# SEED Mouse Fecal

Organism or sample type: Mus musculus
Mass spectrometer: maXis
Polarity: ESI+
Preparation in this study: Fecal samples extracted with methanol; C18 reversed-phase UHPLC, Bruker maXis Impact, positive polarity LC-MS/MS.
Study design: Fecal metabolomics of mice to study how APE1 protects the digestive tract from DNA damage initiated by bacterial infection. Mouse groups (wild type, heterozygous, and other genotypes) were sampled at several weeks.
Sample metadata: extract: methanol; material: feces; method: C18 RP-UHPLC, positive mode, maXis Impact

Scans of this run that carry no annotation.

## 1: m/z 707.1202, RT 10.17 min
123.038 2
137.052 2
181.078 1
193.076 1
195.094 1
197.072 2
200.945 4
211.087 1
226.943 1
255.111 2
307.140 1
329.142 1
345.137 1
387.185 1
403.183 1
686.680 2
704.437 3
704.540 1
705.356 1
705.442 2
705.538 1
707.119 100

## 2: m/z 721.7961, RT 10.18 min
123.037 2
137.053 2
174.946 1
179.061 1
181.074 2
211.085 2
226.944 2
255.111 3
311.131 1
329.146 2
369.174 2
403.179 2
685.420 1
685.930 1
686.177 2
718.576 1
718.937 1
719.200 2
719.446 3
719.565 1
719.698 1
721.794 100

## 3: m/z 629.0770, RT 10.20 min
121.058 1
123.037 3
137.052 2
179.063 1
181.079 3
193.077 2
195.092 1
197.070 1
209.075 2
253.101 2
255.111 2
267.114 1
295.140 1
329.147 2
341.148 1
569.477 1
626.505 1
627.313 1
627.346 1
627.396 4
627.517 5
629.077 100

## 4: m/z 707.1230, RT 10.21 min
123.038 3
137.053 3
181.077 2
193.076 1
197.072 3
200.947 4
209.075 2
226.944 3
237.103 2
255.111 1
329.150 2
663.918 1
672.372 2
674.916 1
675.177 1
675.422 2
704.396 2
704.573 1
705.341 2
705.435 1
705.531 2
707.125 100

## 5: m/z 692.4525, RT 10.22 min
123.039 3
137.054 1
158.959 1
181.078 1
197.073 1
209.071 1
211.091 1
223.091 1
226.946 2
255.114 3
313.153 1
329.150 2
369.182 1
385.175 1
387.195 1
629.533 1
674.929 2
675.178 2
675.434 2
689.444 1
689.545 1
692.452 100

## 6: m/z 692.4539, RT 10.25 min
123.039 4
137.056 2
181.080 3
183.057 1
197.074 2
200.947 2
216.919 2
221.110 1
223.087 1
226.947 3
235.121 1
237.104 2
251.120 1
329.155 2
343.173 1
385.174 1
387.191 1
674.925 1
675.431 2
689.347 1
689.538 1
692.453 100

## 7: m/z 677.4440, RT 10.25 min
123.038 2
137.054 2
197.074 2
200.947 9
209.077 2
223.089 2
226.948 2
255.113 2
329.149 3
336.923 2
629.082 2
663.923 2
664.429 2
674.560 2
674.925 9
675.178 13
675.320 2
675.427 10
675.550 2
675.681 4
675.929 3
677.444 100

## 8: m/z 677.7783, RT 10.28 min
123.038 3
137.053 2
181.078 2
195.095 1
197.075 1
200.948 7
211.089 2
226.946 2
255.115 1
313.155 1
329.148 1
336.919 2
369.180 2
664.169 2
674.558 1
674.929 2
675.177 5
675.427 4
675.527 1
675.677 2
675.922 1
677.778 100

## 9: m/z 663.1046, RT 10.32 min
123.037 4
137.054 1
158.961 2
181.081 2
191.022 1
195.094 1
197.073 4
209.072 2
211.087 3
223.091 1
226.947 2
237.102 2
237.144 2
255.116 2
271.112 1
295.145 2
329.152 3
343.168 2
660.411 1
661.328 2
661.478 2
663.103 100

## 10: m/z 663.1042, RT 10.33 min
123.039 4
137.053 2
158.960 1
179.065 1
181.079 1
184.881 1
195.096 2
197.075 3
209.074 1
223.086 2
226.947 4
237.107 2
255.112 2
307.140 1
329.151 2
630.896 1
631.145 2
660.569 1
661.349 2
661.430 1
661.495 1
663.102 100

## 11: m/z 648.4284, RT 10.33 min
123.038 5
132.984 2
137.054 3
153.049 1
179.063 2
181.080 3
195.094 3
197.074 3
209.071 2
223.091 2
237.105 3
253.101 2
253.137 3
255.113 2
295.145 2
329.150 6
351.169 2
585.514 4
631.406 2
645.525 6
646.504 2
648.427 100

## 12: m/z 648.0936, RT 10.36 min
123.038 2
137.054 3
179.063 1
181.080 2
183.057 1
193.080 2
195.093 1
197.074 2
209.073 1
237.104 1
253.100 1
255.117 1
307.147 1
329.151 3
585.513 2
631.152 2
631.396 1
645.341 1
645.527 2
645.666 1
646.534 1
648.094 100

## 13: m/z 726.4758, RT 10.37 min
123.039 3
137.054 1
181.080 1
193.079 1
195.095 2
197.074 1
209.076 1
211.089 1
221.110 1
223.089 2
226.946 2
237.102 2
255.115 1
335.180 1
369.181 1
685.423 3
689.686 1
711.700 2
711.950 1
723.206 1
723.446 1
726.476 100

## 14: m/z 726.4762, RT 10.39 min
123.038 3
137.052 2
181.080 2
195.095 1
197.073 2
209.075 2
211.092 1
223.089 1
226.944 1
237.105 2
267.120 2
295.143 1
329.149 1
369.181 2
685.422 2
689.688 2
711.455 2
711.702 2
722.961 1
723.462 1
723.599 1
726.476 100

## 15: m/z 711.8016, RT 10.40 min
123.039 4
137.052 1
181.080 1
195.098 1
197.075 2
200.949 2
221.102 1
223.090 2
235.126 1
237.105 2
251.121 1
253.099 2
255.115 2
295.147 1
309.127 1
313.159 1
329.148 2
369.182 1
381.186 1
678.692 1
709.494 1
711.801 100

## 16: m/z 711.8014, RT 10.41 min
123.039 3
137.054 1
158.960 2
179.064 1
181.080 2
193.079 1
195.097 1
197.073 1
200.947 2
209.073 2
211.090 1
226.945 2
237.105 3
239.122 1
255.117 1
271.109 1
295.145 1
307.149 1
311.144 1
329.149 1
678.687 2
711.801 100

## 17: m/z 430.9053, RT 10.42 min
90.975 89
121.060 10
123.039 50
125.020 11
137.053 17
158.960 100
179.062 10
179.099 8
180.071 10
181.079 15
184.887 15
193.078 13
198.079 9
203.103 8
209.074 24
223.088 14
226.947 50
256.120 8
375.207 9
429.193 13
429.248 9
429.308 15

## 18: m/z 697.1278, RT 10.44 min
123.040 3
137.055 3
181.079 3
193.077 2
195.094 2
197.074 2
200.947 1
209.074 2
211.090 1
226.946 4
235.126 2
237.104 3
409.212 1
648.428 2
648.764 2
667.675 2
678.440 3
678.682 6
678.934 2
679.179 3
695.381 1
697.127 100

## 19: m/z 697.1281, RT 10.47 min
123.039 4
181.080 2
195.094 2
197.074 2
209.073 2
211.090 1
221.111 1
226.945 3
237.107 1
249.103 1
253.098 1
253.136 1
255.114 1
295.143 1
325.156 1
648.431 2
678.432 2
678.682 3
678.938 2
679.179 1
695.339 1
697.127 100

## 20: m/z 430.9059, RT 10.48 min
90.975 76
123.038 22
139.071 9
158.960 100
165.047 11
191.068 7
195.093 9
197.073 9
209.075 15
223.087 7
226.946 34
227.022 7
237.103 14
255.112 10
256.120 7
271.109 8
295.110 6
296.147 7
375.243 10
429.201 8
429.253 13
429.285 12

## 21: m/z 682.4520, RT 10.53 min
123.039 3
137.055 2
177.083 1
179.064 2
181.079 3
195.093 2
197.074 4
209.075 2
211.090 2
223.091 2
226.946 1
237.104 2
253.100 2
255.114 1
267.115 1
329.148 1
667.676 2
678.938 2
679.185 2
679.448 5
680.446 2
682.451 100

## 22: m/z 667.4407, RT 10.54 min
123.039 4
137.052 2
158.959 1
181.080 3
193.077 1
195.095 1
197.075 2
200.950 1
209.074 2
223.088 1
226.947 4
237.107 2
251.116 1
255.116 2
267.113 1
293.130 1
311.142 1
325.154 1
329.151 2
369.181 1
665.317 1
667.441 100

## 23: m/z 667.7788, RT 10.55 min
123.038 3
137.056 2
158.962 1
163.072 1
164.077 1
181.081 3
193.080 1
209.074 1
211.087 1
221.111 1
223.090 2
226.947 2
237.106 1
251.121 1
253.100 1
255.117 1
267.117 1
293.129 1
295.146 1
329.149 1
665.324 1
667.777 100

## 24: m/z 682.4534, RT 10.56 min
123.038 5
177.085 2
179.064 1
181.080 5
193.079 2
197.072 3
209.077 2
221.112 2
226.949 2
237.105 2
251.120 1
253.099 2
255.118 3
269.131 1
307.142 1
323.139 2
325.155 1
329.150 2
369.180 1
678.937 3
679.448 3
682.453 100

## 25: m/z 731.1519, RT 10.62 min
123.039 4
137.054 2
181.080 2
221.111 1
226.945 2
237.105 2
255.117 2
329.148 1
385.176 1
427.222 2
715.210 1
715.461 1
727.492 1
727.999 1
728.488 1
728.590 2
728.990 2
729.322 1
729.380 2
729.466 1
729.605 3
731.152 100

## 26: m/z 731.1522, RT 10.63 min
123.039 3
137.055 2
181.082 2
195.093 2
197.076 2
211.090 2
226.948 3
237.106 2
253.100 2
255.116 2
295.146 2
329.157 2
715.463 2
727.497 1
727.601 2
728.003 3
728.487 2
728.611 2
728.964 2
729.387 2
729.619 3
731.152 100

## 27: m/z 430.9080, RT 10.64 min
90.975 84
123.039 46
137.056 9
158.961 100
165.050 8
177.083 8
179.063 8
181.079 12
183.059 14
184.885 13
193.079 11
197.077 9
209.075 31
211.091 13
223.090 15
226.947 52
255.118 8
293.166 8
295.108 11
375.314 8
429.256 8
429.314 13

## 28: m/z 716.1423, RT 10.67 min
123.040 4
137.057 2
165.054 2
179.064 1
181.081 2
193.081 2
195.095 1
197.077 2
209.075 2
211.092 2
223.089 2
226.951 1
237.105 2
251.122 2
329.148 3
341.154 2
385.178 1
667.777 2
668.114 2
713.609 2
714.603 3
716.144 100

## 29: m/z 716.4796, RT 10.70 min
123.039 5
137.054 5
179.066 3
181.079 2
183.059 2
193.082 3
195.094 2
197.075 2
211.088 1
221.112 2
223.091 3
237.105 3
251.120 2
255.115 2
295.147 2
311.144 2
329.152 2
341.153 2
369.185 1
713.595 4
714.615 2
716.479 100

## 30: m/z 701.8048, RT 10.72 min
123.040 5
137.057 2
158.962 3
181.082 3
183.061 3
195.097 4
197.077 3
211.094 2
226.947 11
311.145 2
323.142 2
329.153 3
385.180 2
682.196 2
682.445 3
698.473 3
698.646 4
699.352 2
699.477 3
699.576 4
699.977 2
701.805 100

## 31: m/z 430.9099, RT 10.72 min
90.976 50
121.060 8
123.040 22
124.045 6
158.962 100
164.078 6
165.050 6
179.066 7
181.082 15
183.061 6
195.098 7
209.073 10
211.092 5
221.108 6
223.089 10
226.950 32
255.118 13
295.114 6
375.213 6
429.207 8
429.242 9
429.302 10

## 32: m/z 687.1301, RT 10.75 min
123.040 1
137.055 2
193.080 1
195.097 2
197.076 1
209.077 2
251.120 2
253.103 1
253.137 1
311.146 1
329.152 2
385.178 1
627.555 1
670.935 2
671.186 2
671.434 1
684.433 1
685.356 2
685.428 6
685.565 3
685.619 1
687.129 100

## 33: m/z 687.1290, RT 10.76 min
123.040 3
137.056 2
181.080 1
193.083 1
195.097 2
197.077 1
209.076 1
211.090 1
226.949 1
237.106 1
251.122 1
253.101 1
255.117 2
309.166 1
329.152 2
385.180 1
627.558 1
683.562 1
685.358 1
685.433 4
685.579 2
687.129 100

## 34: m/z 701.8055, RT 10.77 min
123.039 4
137.054 2
158.963 3
181.081 2
195.098 3
197.075 3
209.076 3
211.092 2
226.948 9
237.107 2
253.101 2
267.120 2
329.153 4
362.923 2
698.477 2
698.614 2
698.974 2
699.328 2
699.472 3
699.620 3
699.955 2
701.805 100

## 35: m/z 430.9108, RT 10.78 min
90.976 85
123.039 37
137.060 7
138.060 7
158.962 100
163.074 7
179.066 8
181.085 13
184.886 7
197.077 20
207.095 7
209.077 15
223.089 14
226.949 52
227.950 7
251.084 7
255.115 8
296.150 6
319.188 8
375.219 7
429.219 9
429.312 23

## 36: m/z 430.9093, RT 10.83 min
90.976 72
123.040 49
137.055 12
158.962 100
181.083 18
183.058 7
183.096 8
184.883 8
191.064 8
193.046 8
197.076 29
209.075 29
211.091 7
223.093 11
226.949 49
237.108 7
239.090 9
239.128 7
255.119 17
271.109 9
429.263 10
429.315 17

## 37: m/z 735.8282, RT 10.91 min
123.041 2
137.055 2
158.962 2
181.080 2
197.075 2
209.075 1
211.091 1
226.948 2
235.127 1
255.118 1
323.144 1
329.158 2
381.176 1
403.188 1
427.225 1
687.464 1
718.720 1
733.368 1
733.480 2
733.544 1
733.622 1
735.829 100

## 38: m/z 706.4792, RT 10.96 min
123.041 4
158.963 3
177.085 1
179.066 1
181.081 2
183.062 1
193.081 1
195.098 2
197.075 2
200.949 2
209.074 1
211.091 2
226.949 4
253.103 1
255.118 2
329.157 3
369.189 1
403.193 2
685.949 1
686.799 2
687.136 2
706.479 100

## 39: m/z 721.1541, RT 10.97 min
123.041 4
124.047 1
137.055 2
181.079 2
195.103 1
197.076 2
211.094 2
226.951 2
255.117 2
271.112 1
283.112 1
323.145 1
329.154 1
685.433 26
686.431 1
696.464 2
718.466 2
718.720 2
718.978 2
719.347 1
719.463 1
721.154 100

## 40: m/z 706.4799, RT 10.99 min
123.039 2
137.055 1
179.065 1
181.084 1
193.084 1
197.077 2
209.075 1
221.111 1
223.092 1
226.949 3
237.109 1
251.123 1
255.117 1
267.117 1
295.147 1
329.155 1
399.191 1
551.331 1
607.386 1
685.949 1
703.718 1
706.479 100

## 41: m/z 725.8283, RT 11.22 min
123.041 3
137.057 1
179.068 1
181.079 1
195.098 2
197.074 1
211.091 1
237.110 1
253.105 1
255.118 2
267.117 1
295.149 1
307.149 1
329.157 1
369.186 1
387.196 1
685.434 9
686.436 4
687.440 1
706.149 1
722.468 1
725.829 100

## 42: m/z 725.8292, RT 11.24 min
123.040 1
137.055 1
181.083 1
193.083 1
195.099 1
197.079 1
209.076 1
226.948 1
237.108 1
251.120 1
253.141 1
255.117 1
329.156 1
685.436 6
686.439 4
687.443 1
689.203 1
711.226 1
722.225 1
723.365 1
723.464 1
725.828 100

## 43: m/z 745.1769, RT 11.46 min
123.041 2
137.059 2
179.066 1
181.083 3
195.097 2
197.077 2
209.075 1
211.093 2
237.112 2
251.127 2
253.107 2
255.120 2
311.149 1
329.155 2
369.189 2
385.183 2
725.492 3
726.494 2
741.644 2
743.500 3
743.629 1
745.178 100

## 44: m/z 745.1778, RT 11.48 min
123.041 2
137.056 1
181.084 1
195.098 1
197.077 1
211.095 1
237.110 1
251.125 1
253.141 1
255.120 2
295.152 1
329.157 1
385.182 1
387.188 1
399.197 1
427.224 1
725.489 2
741.655 1
742.673 1
743.485 2
743.637 1
745.179 100

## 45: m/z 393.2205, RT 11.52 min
123.042 98
163.073 19
165.089 25
191.027 32
191.066 33
193.083 44
205.082 19
209.077 68
221.113 20
223.095 56
233.113 19
233.154 18
235.129 26
237.110 20
277.140 28
277.173 20
319.188 26
333.203 25
335.184 65
391.207 100
391.243 81
391.315 36

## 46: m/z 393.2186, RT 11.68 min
123.043 93
137.057 22
147.002 23
179.068 32
181.085 21
191.071 21
193.082 52
205.083 35
209.078 52
221.114 34
223.094 43
237.112 20
251.090 28
251.125 52
275.128 26
325.161 22
333.167 29
333.201 24
335.185 44
336.186 26
391.207 97
391.248 100

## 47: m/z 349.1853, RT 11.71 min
123.042 4
163.072 2
179.068 3
181.083 2
191.066 2
193.084 3
205.082 2
209.080 4
221.114 2
223.095 3
235.095 3
237.107 2
261.186 2
275.161 2
279.126 2
289.141 3
291.156 5
293.136 3
347.169 5
347.220 3
347.258 2
349.184 100

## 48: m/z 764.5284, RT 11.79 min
123.043 2
137.056 1
181.087 1
195.101 1
197.082 1
211.093 1
226.950 1
237.112 1
255.123 1
309.138 1
311.150 1
325.161 1
329.162 1
385.185 1
387.197 1
403.192 1
455.226 1
761.396 1
762.398 1
762.497 1
762.769 1
764.528 100

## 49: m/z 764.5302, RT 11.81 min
123.042 1
137.056 1
177.090 1
179.069 1
181.085 1
211.097 1
223.094 1
226.954 1
249.109 1
253.140 1
255.123 1
325.165 1
329.158 1
385.182 1
387.203 1
403.198 1
457.201 1
754.485 1
761.389 1
761.487 1
762.254 1
764.529 100

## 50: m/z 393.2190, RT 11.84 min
123.041 75
163.074 23
181.082 39
191.033 22
191.067 22
193.083 68
205.084 36
207.096 33
209.078 49
223.095 59
237.110 47
263.162 33
265.107 44
277.181 32
307.156 23
323.146 28
333.204 41
335.185 44
335.221 27
391.211 100
391.238 83
391.289 35

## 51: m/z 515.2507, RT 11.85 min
123.042 100
137.058 57
165.051 25
177.088 27
179.069 40
181.082 60
183.063 30
193.085 29
195.100 51
197.078 50
209.079 35
211.094 25
237.110 41
251.127 20
255.121 52
256.265 39
267.119 33
271.118 26
283.264 24
311.149 24
512.504 20
513.270 28

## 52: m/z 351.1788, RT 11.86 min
123.041 3
163.074 5
164.079 3
177.091 2
179.067 5
181.086 4
193.083 3
195.097 3
209.078 4
221.114 5
223.094 5
235.092 3
235.132 4
237.108 8
249.145 3
291.122 3
291.158 5
293.137 8
293.171 4
349.186 100
349.276 2
351.177 12

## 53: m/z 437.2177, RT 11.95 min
123.042 100
177.088 21
179.067 35
181.083 53
193.084 63
195.100 37
197.078 26
205.081 25
207.103 37
209.080 52
221.112 22
237.109 49
249.109 23
251.087 20
251.127 34
265.107 22
267.125 35
277.138 21
279.120 22
377.229 25
435.235 57
435.309 26

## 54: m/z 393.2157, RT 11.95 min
123.042 7
137.059 5
179.067 5
181.082 5
191.028 3
193.083 6
205.083 3
209.073 4
221.114 3
223.095 6
267.123 4
277.142 4
303.226 3
305.168 4
323.145 4
333.169 4
333.204 5
335.181 7
391.207 10
391.243 12
391.318 5
393.210 100

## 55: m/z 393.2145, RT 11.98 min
123.042 5
177.087 3
179.103 4
191.029 3
191.068 3
193.085 8
205.085 4
207.099 4
209.077 8
221.116 7
223.094 4
237.111 7
265.102 4
303.233 3
305.175 4
333.170 3
335.185 4
391.167 5
391.209 12
391.243 10
391.321 3
393.210 100

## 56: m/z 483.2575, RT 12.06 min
121.064 7
123.041 22
137.057 6
179.103 7
181.084 19
193.084 8
195.100 8
197.076 6
209.079 11
221.115 7
223.094 14
235.130 10
237.111 19
251.127 7
253.107 6
255.117 7
277.140 7
293.137 6
295.152 8
351.178 6
481.264 100
483.264 9

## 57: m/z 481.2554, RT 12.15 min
123.041 100
137.058 30
177.088 54
179.069 45
181.084 65
183.063 30
193.084 58
195.096 28
209.078 46
221.113 31
223.092 44
235.129 45
237.110 94
251.125 48
253.144 32
255.120 36
267.118 38
277.139 33
295.151 46
335.177 30
351.183 27
479.258 82
